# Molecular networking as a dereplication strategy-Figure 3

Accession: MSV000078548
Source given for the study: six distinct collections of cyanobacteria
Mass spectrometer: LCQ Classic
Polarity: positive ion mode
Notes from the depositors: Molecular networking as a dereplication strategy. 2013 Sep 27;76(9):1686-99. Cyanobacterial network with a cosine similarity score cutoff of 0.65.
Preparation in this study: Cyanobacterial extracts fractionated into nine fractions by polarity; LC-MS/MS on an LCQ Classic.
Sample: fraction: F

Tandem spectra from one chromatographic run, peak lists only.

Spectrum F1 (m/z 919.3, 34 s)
471.0 7
543.2 7
603.2 51
604.1 4
663.1 100
727.0 4
799.4 11
859.3 75
860.4 14
919.3 69

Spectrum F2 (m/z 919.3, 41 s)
471.1 8
603.1 71
604.1 6
663.2 100
664.4 5
799.3 6
859.3 80
860.3 8
901.2 4
919.3 85

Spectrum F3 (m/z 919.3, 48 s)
265.0 2
471.0 3
543.2 6
603.1 100
646.7 10
663.1 78
714.4 3
782.5 3
859.3 31
919.4 37

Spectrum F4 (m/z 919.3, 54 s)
471.1 5
543.1 6
603.1 100
646.4 7
663.2 20
850.4 6
859.2 27
860.3 8
897.4 4
919.2 29

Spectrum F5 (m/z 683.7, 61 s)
247.8 9
354.7 21
358.6 26
381.6 29
428.7 100
488.6 5
547.5 8
580.3 7
623.2 8
656.3 8

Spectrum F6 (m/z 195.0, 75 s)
106.8 7
129.7 3
131.0 3
132.9 42
137.9 100
151.0 17
153.7 5
177.0 4
194.9 22

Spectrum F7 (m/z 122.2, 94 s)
101.6 17
109.7 2
110.5 19
122.1 100

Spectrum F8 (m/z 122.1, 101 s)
101.7 17
108.1 1
110.5 23
122.1 100

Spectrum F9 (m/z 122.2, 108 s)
101.7 15
102.3 3
105.1 1
110.4 14
117.2 1
118.9 1
122.1 100

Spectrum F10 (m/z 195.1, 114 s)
88.7 15
106.7 5
129.7 8
132.8 38
137.9 100
139.0 4
150.8 16
176.7 9
177.5 3
195.0 37

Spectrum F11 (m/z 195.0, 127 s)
88.8 16
106.8 4
129.6 6
132.9 14
137.9 100
139.0 4
150.9 7
162.0 4
176.7 8
195.1 30

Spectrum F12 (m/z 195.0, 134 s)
88.7 9
106.8 2
129.7 5
132.7 29
134.1 3
137.9 100
138.9 5
150.8 9
176.8 10
195.1 12

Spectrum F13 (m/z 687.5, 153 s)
220.7 47
295.4 24
428.7 23
429.8 22
430.8 40
431.7 22
529.0 22
643.8 39
678.6 100
687.8 25

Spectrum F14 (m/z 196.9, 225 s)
93.0 2
106.9 5
133.0 3
134.9 50
150.8 1
160.9 24
178.9 100

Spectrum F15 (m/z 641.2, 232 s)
263.0 16
377.1 15
457.1 16
483.1 17
524.9 17
545.2 22
549.0 100
563.1 88
581.2 29
623.2 95

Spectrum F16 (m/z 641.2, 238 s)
220.9 11
401.3 14
482.9 19
497.2 14
507.2 25
545.4 13
549.1 84
563.1 45
581.2 38
623.2 100

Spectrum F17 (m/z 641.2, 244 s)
220.8 14
248.9 13
342.9 20
467.0 12
507.1 21
535.1 15
549.1 100
563.2 29
581.1 32
623.1 92

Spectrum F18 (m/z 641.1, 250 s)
220.8 23
377.1 15
401.0 16
507.0 23
521.0 11
545.2 11
549.1 100
563.2 53
581.2 42
623.1 88

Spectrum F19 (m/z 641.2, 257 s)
221.0 11
286.9 13
363.9 9
399.3 8
461.0 9
483.0 9
549.1 100
563.2 34
581.2 14
623.1 54

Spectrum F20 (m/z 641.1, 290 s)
233.1 10
273.1 11
289.2 14
302.9 11
322.9 17
525.2 27
549.1 95
563.2 51
581.2 33
623.1 100

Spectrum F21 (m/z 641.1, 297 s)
263.2 15
273.0 13
291.0 15
376.9 25
398.9 19
507.1 16
549.1 100
563.2 85
581.1 67
623.1 79

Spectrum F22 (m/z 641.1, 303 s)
355.1 13
428.8 12
507.2 13
523.1 9
545.1 9
549.1 44
563.2 31
581.2 27
585.0 11
623.2 100

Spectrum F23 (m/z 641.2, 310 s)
225.2 25
259.9 13
261.2 13
321.1 21
441.1 29
549.1 83
563.0 46
581.1 32
584.9 23
623.1 100

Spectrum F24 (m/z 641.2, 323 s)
260.9 8
343.1 12
377.2 12
423.1 11
483.2 10
545.4 12
549.1 100
563.2 56
581.2 35
623.0 75

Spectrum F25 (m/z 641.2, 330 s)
285.2 10
371.0 11
377.1 15
427.1 20
482.9 11
549.2 100
563.1 60
581.2 10
585.1 11
623.2 76

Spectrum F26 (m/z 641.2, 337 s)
221.1 9
322.9 26
359.0 12
377.0 9
425.2 11
545.2 18
549.1 100
563.1 50
581.2 40
623.1 74

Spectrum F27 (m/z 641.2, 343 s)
220.9 15
287.0 23
322.9 16
341.0 13
455.6 10
482.9 22
549.1 100
563.1 33
581.2 44
623.2 48

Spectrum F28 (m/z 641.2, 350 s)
323.1 15
329.1 11
377.1 11
391.0 12
507.1 11
545.2 14
549.1 100
563.1 59
581.1 44
623.2 81

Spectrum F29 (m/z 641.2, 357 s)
221.0 16
306.9 13
323.0 12
525.1 21
535.3 14
545.2 14
549.1 87
563.2 50
581.2 34
623.2 100

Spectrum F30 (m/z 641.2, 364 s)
221.1 13
261.1 16
376.9 22
489.0 14
507.2 17
531.3 15
549.1 100
563.2 76
581.2 49
623.2 91
